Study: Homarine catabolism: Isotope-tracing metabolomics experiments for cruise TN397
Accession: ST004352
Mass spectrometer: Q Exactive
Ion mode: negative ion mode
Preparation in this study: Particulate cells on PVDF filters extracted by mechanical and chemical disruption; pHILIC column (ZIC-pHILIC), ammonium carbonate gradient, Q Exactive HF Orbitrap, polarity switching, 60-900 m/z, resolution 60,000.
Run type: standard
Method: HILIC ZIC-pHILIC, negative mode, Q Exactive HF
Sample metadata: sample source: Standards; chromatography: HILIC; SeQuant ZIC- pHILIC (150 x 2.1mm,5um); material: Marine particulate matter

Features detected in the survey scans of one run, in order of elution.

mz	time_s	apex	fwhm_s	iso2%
61.0106	437	4.2e4	13	-
112.0507	439	5.9e4	7	-
176.0825	439	5.7e4	14	-
178.0617	439	4.2e4	7	-
126.0663	439	3.9e4	7	-
61.0359	440	1.2e5	29	-
112.0142	441	4.1e4	11	-
350.0278	442	6.8e4	19	-
239.1402	442	6.0e4	112	-
77.9685	443	4.3e4	21	-
83.0433	443	3.8e4	8	-
164.0347	444	4.2e4	12	-
122.0349	445	2.2e5	5	-
123.0272	445	7.1e4	17	-
61.0039	447	1.1e5	15	-
87.0440	449	3.1e5	132	-
61.0269	449	8.2e4	17	-
71.0128	449	6.1e4	13	-
471.9434	452	4.9e4	12	-
125.0712	452	4.5e4	13	-
227.0904	453	4.6e4	9	-
76.9902	453	4.3e4	6	-
61.0093	453	4.3e4	15	-
158.0353	453	4.1e4	11	-
91.0389	454	4.7e4	62	-
61.0043	455	7.9e4	25	-
154.0867	455	5.0e4	16	-
164.9707	455	4.1e4	4	-
123.5879	455	4.0e4	20	-
79.9562	456	2.5e5	13	-
298.9571	456	1.1e5	15	-
272.9724	456	8.2e4	9	-
122.9748	456	6.2e4	22	-
326.0592	456	5.2e4	5	-
199.0735	456	4.4e4	9	-
61.9960	457	4.7e5	8	-
418.1030	457	2.6e5	11	-
102.0550	457	1.6e5	338	-
125.9898	457	1.1e5	13	-
336.0798	457	8.2e4	12	-
99.0553	457	4.3e4	15	-
122.0350	458	3.4e5	16	-
106.9798	458	2.1e5	11	-
107.0369	458	9.9e4	13	-
146.9726	458	5.3e4	14	-
77.9685	458	4.6e4	8	-
61.0359	459	1.1e5	8	-
134.0590	460	4.0e4	16	-
119.0354	460	4.0e4	11	-
61.0171	464	4.6e5	6	-
61.0012	464	2.9e5	5	-
168.0495	464	1.3e5	92	-
61.0267	464	5.9e4	8	-
122.0349	465	3.3e5	5	-
143.0355	465	5.8e4	9	-
93.0277	465	4.0e4	15	-
61.0097	465	3.9e4	9	-
61.0166	467	2.6e5	12	-
466.0696	468	6.9e4	23	-
355.1000	470	6.3e4	13	-
61.0265	470	6.2e4	8	-
177.0777	471	2.6e5	9	-
187.0622	471	1.9e5	8	-
160.0510	471	1.7e5	9	-
84.0192	471	1.4e5	9	-
178.0617	471	1.3e5	14	-
185.0828	471	1.1e5	8	-
127.0504	471	1.1e5	16	-
193.0728	471	8.1e4	17	-
196.0626	471	8.1e4	32	-
199.0735	471	8.0e4	8	-
142.0402	471	7.7e4	18	-
191.0934	471	7.7e4	16	-
149.0825	471	7.6e4	7	-
218.1047	471	6.2e4	10	-
108.0324	471	5.9e4	7	-
180.0773	471	5.9e4	7	-
205.0729	471	4.9e4	18	-
132.0195	471	4.7e4	23	-
112.0506	471	4.7e4	12	-
66.0085	472	2.9e5	10	-
108.0557	472	2.5e5	9	-
200.0938	472	2.1e5	6	-
172.0623	472	2.0e5	9	-
144.0560	472	2.0e5	14	-
202.0729	472	1.9e5	10	-
119.0241	472	1.6e5	9	-
174.0780	472	1.2e5	9	-
216.0890	472	1.1e5	9	-
94.0400	472	9.9e4	9	-
164.0460	472	8.5e4	7	-
188.0574	472	7.8e4	15	-
211.0735	472	7.2e4	9	-
243.1000	472	6.0e4	15	-
215.1047	472	6.0e4	7	-
169.0514	472	5.8e4	9	-
155.0356	472	5.5e4	37	-
158.0353	472	5.2e4	19	-
201.0892	472	4.9e4	15	-
151.0506	472	4.3e4	39	-
77.9685	472	3.8e4	8	-
157.0513	473	4.7e5	9	-
171.0671	473	4.5e5	8	-
147.0669	473	4.0e5	9	-
90.0087	473	3.7e5	9	-
159.0670	473	3.7e5	9	-
175.0620	473	3.4e5	9	-
162.0667	473	2.9e5	8	-
135.0668	473	2.6e5	8	-
173.0827	473	2.4e5	9	-
146.0716	473	2.3e5	9	-
189.0778	473	2.0e5	9	-
149.0461	473	2.0e5	10	-
160.0622	473	1.8e5	7	-
161.0462	473	1.5e5	9	-
133.0399	473	1.4e5	8	-
179.0571	473	1.4e5	6	-
173.0463	473	1.3e5	8	-
184.0624	473	1.3e5	8	-
225.0894	473	1.3e5	9	-
158.0465	473	1.3e5	9	-
165.0776	473	1.0e5	9	-
151.0618	473	9.6e4	9	-
228.0890	473	8.4e4	5	-
210.0784	473	8.4e4	12	-
117.0199	473	7.6e4	11	-
123.0666	473	7.6e4	6	-
117.0448	473	7.3e4	7	-
255.1001	473	6.6e4	9	-
139.0616	473	6.4e4	5	-
85.0396	473	6.4e4	16	-
191.0571	473	5.6e4	15	-
199.0622	473	5.5e4	6	-
227.1051	473	5.5e4	8	-
200.0574	473	5.4e4	17	-
159.0306	473	5.3e4	11	-
119.0354	473	5.2e4	6	-
126.0664	473	5.1e4	6	-
110.0713	473	4.7e4	7	-
137.0713	473	4.5e4	9	-
237.0894	473	4.3e4	14	-
126.0301	473	4.3e4	8	-
93.0189	473	4.2e4	7	-
112.0143	473	4.1e4	43	-
238.1277	473	3.9e4	16	-
214.1095	473	3.8e4	9	-
122.0350	474	4.8e5	9	-
107.0434	474	4.4e5	35	-
186.0781	474	3.2e5	9	-
138.0665	474	2.1e5	10	-
198.0783	474	2.0e5	8	-
116.0244	474	1.7e5	17	-
146.0352	474	1.2e5	13	-
213.0891	474	1.1e5	9	-
201.0780	474	1.1e5	9	-
156.0560	474	9.5e4	16	-
164.0823	474	9.0e4	10	-
174.0668	474	9.0e4	9	-
204.0889	474	7.7e4	7	-
109.0510	474	7.2e4	10	-
137.0461	474	6.5e4	21	-
176.0825	474	6.2e4	37	-
585.2153	474	6.0e4	13	-
215.0936	474	4.5e4	11	-
93.0277	474	4.2e4	19	-
176.0460	474	3.8e4	12	-
115.0755	475	2.3e5	184	-
104.0244	475	1.1e5	9	-
112.0395	475	7.1e4	25	-
94.0036	475	6.8e4	23	-
68.0243	475	5.4e4	21	-
136.9905	475	5.4e4	10	-
141.0661	475	4.9e4	8	-
61.0268	476	7.1e4	18	-
114.9353	476	4.1e4	19	-
157.0116	476	4.0e4	48	-
89.0233	477	4.2e5	28	-
137.0541	477	5.0e4	7	-
61.0367	477	4.7e4	6	-
122.0544	477	4.6e4	6	-
96.9687	477	1.7e5	129	-
80.0107	477	5.9e4	24	-
150.0302	477	5.5e4	38	-
143.0355	477	5.4e4	9	-
210.0593	477	5.3e4	41	-
142.0502	479	9.4e4	22	-
337.9068	479	4.1e4	13	-
178.0716	481	2.9e5	11	-
61.0041	481	7.8e4	20	-
79.9563	481	4.8e4	21	-
355.1000	481	3.8e4	7	-
96.9764	483	2.8e5	18	-
107.0370	483	5.6e4	5	-
84.0444	483	4.6e4	20	-
116.0707	484	1.7e5	14	-
137.9859	486	5.4e4	19	-
164.0347	486	5.0e4	32	-
143.0355	486	4.3e4	5	-
122.9748	486	3.9e4	12	-
199.1700	486	3.8e4	10	-
